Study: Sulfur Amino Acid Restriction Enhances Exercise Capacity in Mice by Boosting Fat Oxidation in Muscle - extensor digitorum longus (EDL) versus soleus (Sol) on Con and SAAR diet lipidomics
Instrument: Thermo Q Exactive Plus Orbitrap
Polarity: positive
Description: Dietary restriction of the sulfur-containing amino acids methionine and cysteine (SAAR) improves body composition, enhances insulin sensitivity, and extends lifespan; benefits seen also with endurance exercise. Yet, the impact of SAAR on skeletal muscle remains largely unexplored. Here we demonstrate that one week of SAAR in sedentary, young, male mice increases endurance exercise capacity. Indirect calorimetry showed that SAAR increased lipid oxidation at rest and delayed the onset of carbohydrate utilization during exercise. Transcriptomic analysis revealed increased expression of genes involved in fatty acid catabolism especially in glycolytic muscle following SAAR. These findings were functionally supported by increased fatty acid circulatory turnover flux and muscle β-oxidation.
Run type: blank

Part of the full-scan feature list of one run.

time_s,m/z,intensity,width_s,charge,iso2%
797,798.706,8.3e4,23,-,-
797,914.863,5.6e4,8,-,-
798,589.460,2.4e5,13,1,-
798,613.459,2.1e5,13,1,-
798,758.677,1.8e5,15,-,-
798,805.747,8.2e4,58,-,-
798,327.201,8.1e4,529,-,-
798,590.480,7.6e4,7,-,-
798,460.362,5.2e4,26,-,-
798,620.290,5.0e4,35,-,-
800,385.349,1.0e5,34,-,-
800,697.642,7.8e4,47,-,-
800,834.728,6.0e4,120,-,-
800,476.306,5.9e4,23,-,-
800,408.367,4.9e4,54,-,-
801,766.552,1.9e5,10,1,-
801,631.574,1.3e5,10,-,-
801,778.550,6.2e4,7,-,-
802,780.567,7.9e4,10,-,-
802,696.697,6.0e4,8,-,-
802,318.938,4.5e4,7,-,-
802,566.280,4.2e4,11,-,-
804,644.494,5.4e4,27,-,-
804,751.631,5.1e4,30,-,-
804,792.736,4.4e4,40,-,-
804,848.733,3.9e4,14,-,-
805,551.539,1.2e5,10,-,-
805,568.565,9.3e4,11,-,-
805,573.520,9.0e4,11,-,-
805,362.216,4.6e4,17,-,-
805,826.758,3.6e4,10,-,-
807,526.482,1.1e5,11,-,-
807,998.287,6.0e4,6,-,-
807,366.108,5.7e4,118,-,-
807,534.254,5.6e4,53,-,-
807,519.513,5.3e4,7,-,-
807,334.185,4.9e4,67,-,-
807,462.146,3.9e4,11,-,-
808,757.700,1.3e5,44,-,-
808,705.636,7.5e4,85,-,-
